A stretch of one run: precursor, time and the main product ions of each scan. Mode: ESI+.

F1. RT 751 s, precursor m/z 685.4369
{685.4354, 1.00}  {683.4375, 0.18}  {255.1187, 0.08}  {311.1423, 0.07}  {265.1005, 0.07}  {123.0410, 0.07}  {223.0922, 0.07}  {211.0931, 0.06}  {177.0872, 0.06}  {189.0518, 0.06}  {196.1033, 0.06}  {625.3021, 0.05}

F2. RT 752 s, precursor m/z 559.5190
{559.5167, 1.00}  {137.0559, 0.09}  {123.0401, 0.07}  {209.0795, 0.06}  {90.9763, 0.06}  {191.0278, 0.05}  {226.9483, 0.05}  {253.1075, 0.05}  {125.0197, 0.04}  {159.0057, 0.04}  {173.0784, 0.04}  {557.3820, 0.04}  {377.2109, 0.04}

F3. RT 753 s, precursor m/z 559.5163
{559.5192, 1.00}  {181.0822, 0.10}  {237.1122, 0.08}  {162.9978, 0.07}  {557.2599, 0.06}  {209.0780, 0.06}  {159.0379, 0.06}  {251.1259, 0.06}  {197.0889, 0.06}  {165.0897, 0.06}  {295.1494, 0.05}  {341.1463, 0.05}  {217.1073, 0.05}

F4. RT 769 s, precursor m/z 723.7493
{723.7502, 1.00}  {685.4360, 0.13}  {721.5018, 0.06}  {686.4385, 0.05}  {173.1539, 0.04}  {209.0768, 0.03}  {217.1065, 0.03}  {239.0850, 0.03}  {295.1553, 0.03}  {554.8909, 0.02}  {209.1147, 0.02}  {267.1198, 0.02}

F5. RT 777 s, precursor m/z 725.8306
{723.7514, 1.00}  {724.0004, 0.98}  {723.4997, 0.66}  {724.2555, 0.53}  {725.8289, 0.27}  {685.4347, 0.12}  {686.4323, 0.06}  {723.9004, 0.03}  {723.6152, 0.03}

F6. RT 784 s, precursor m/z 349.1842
{349.1841, 1.00}  {347.1699, 0.21}  {181.0806, 0.04}

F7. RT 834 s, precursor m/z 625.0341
{622.0287, 1.00}  {623.0322, 0.17}  {540.0052, 0.12}  {477.9894, 0.04}  {558.0167, 0.03}

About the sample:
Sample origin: Homo sapiens
Instrument: maXis
Preparation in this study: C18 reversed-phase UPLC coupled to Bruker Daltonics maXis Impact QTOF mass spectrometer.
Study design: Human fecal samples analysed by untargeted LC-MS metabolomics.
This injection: method: C18 reversed-phase UPLC, Bruker maXis Impact QTOF; material: feces
Study: ONR - Human- QTOF
